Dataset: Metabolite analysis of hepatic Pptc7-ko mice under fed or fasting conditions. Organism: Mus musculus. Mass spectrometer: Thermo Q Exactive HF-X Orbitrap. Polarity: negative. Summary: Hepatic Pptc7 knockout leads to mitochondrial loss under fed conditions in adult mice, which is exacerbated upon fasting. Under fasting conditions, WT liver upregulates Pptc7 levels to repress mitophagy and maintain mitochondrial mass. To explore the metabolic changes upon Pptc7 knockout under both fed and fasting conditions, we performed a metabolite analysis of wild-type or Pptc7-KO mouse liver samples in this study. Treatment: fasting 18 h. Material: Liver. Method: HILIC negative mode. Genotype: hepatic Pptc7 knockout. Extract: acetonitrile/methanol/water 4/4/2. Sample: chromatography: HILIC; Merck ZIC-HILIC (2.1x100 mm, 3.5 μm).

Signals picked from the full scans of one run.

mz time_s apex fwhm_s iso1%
227.2013 1345 1.3e6 46 -
135.9700 1346 3.0e6 10 -
232.6943 1346 2.9e6 20 -
310.5472 1346 1.3e6 21 -
292.5670 1346 1.3e6 21 -
140.9852 1346 7.7e5 7 -
172.8099 1346 6.3e5 22 -
233.1517 1346 1.9e6 24 13
311.2523 1346 9.1e5 24 -
293.2118 1346 8.8e5 24 -
73.0284 1347 3.7e6 14 -
124.0006 1348 3.4e6 41 -
154.8759 1348 1.6e6 30 -
594.7870 1348 1.3e6 37 -
374.8396 1348 1.2e6 56 -
450.8344 1348 8.6e5 56 -
437.8577 1348 7.2e5 26 43
85.0033 1350 1.7e6 26 -
91.0291 1350 1.2e6 4 -
365.2668 1357 1.1e6 43 -
232.8604 1357 8.2e5 12 -
672.7639 1357 6.0e5 43 -
91.0291 1357 1.2e6 11 -
294.8950 1358 1.3e6 6 -
76.9689 1358 1.1e6 24 -
155.1242 1358 9.1e5 25 -
232.8564 1358 6.1e5 16 -
135.9700 1361 3.0e6 13 -
232.8616 1363 8.0e5 7 -
337.2358 1363 1.5e6 43 -
91.0291 1363 1.3e6 5 -
117.9277 1363 8.0e5 55 -
124.0006 1364 3.9e6 24 -
73.0284 1364 3.3e6 16 -
85.0033 1364 1.9e6 8 -
116.9334 1364 1.6e6 50 -
93.0084 1364 1.5e6 39 -
233.1594 1364 6.2e5 4 -
140.9075 1364 9.2e5 25 -
146.8496 1364 8.7e5 24 -
232.9901 1364 8.2e5 16 -
129.0547 1364 7.3e5 55 -
141.1231 1364 6.0e5 21 -
314.8731 1365 3.4e6 57 -
516.8098 1365 1.6e6 36 -
135.9700 1367 2.8e6 4 -
91.0291 1370 1.3e6 3 -
332.8837 1371 2.9e6 58 -
474.8536 1371 2.4e6 28 -
336.9096 1371 2.0e6 21 17
376.8904 1371 1.3e6 48 -
316.9236 1371 1.3e6 43 -
330.9017 1371 7.1e5 36 -
217.0025 1371 6.8e5 18 -
517.8096 1371 6.1e5 11 -
654.8078 1371 6.2e5 18 49
135.9701 1372 2.8e6 10 -
68.0131 1372 1.1e6 81 -
534.8203 1372 1.1e6 36 -
475.8533 1372 6.3e5 30 -
392.9050 1373 3.1e6 58 -
148.9693 1373 9.2e5 39 -
317.9019 1373 6.2e5 13 -
174.0012 1373 6.0e5 13 -
254.9608 1373 4.0e6 30 -
223.0196 1373 3.3e6 36 8
414.8868 1373 2.3e6 20 20
396.9305 1373 1.4e6 24 -
456.8430 1373 1.3e6 30 -
294.8950 1373 7.7e5 5 -
243.8989 1373 7.3e5 12 -
333.8835 1373 6.5e5 44 -
147.9620 1373 5.9e5 37 -
120.0373 1374 6.9e5 37 -
244.8968 1376 2.6e6 12 -
254.9063 1376 2.1e6 40 -
123.9011 1376 1.1e6 14 -
396.8763 1376 1.0e6 23 -
315.8725 1376 7.3e5 47 -
374.9483 1376 7.0e5 39 -
336.9635 1376 6.6e5 13 -
156.9900 1376 2.9e6 29 5
276.9425 1376 6.8e5 16 -
91.0291 1377 1.1e6 7 -
235.9731 1377 7.6e5 13 -
305.0229 1378 2.1e6 26 -
93.0084 1378 1.6e6 3 -
116.9715 1378 8.4e5 32 -
143.0202 1378 6.6e5 39 -
158.9382 1378 6.4e5 19 -
162.9390 1378 1.1e6 48 -
231.9431 1378 7.4e5 17 -
114.9352 1379 3.2e6 52 -
116.0244 1379 1.6e6 60 -
119.9460 1380 1.0e6 59 -
102.0186 1380 9.1e5 30 -
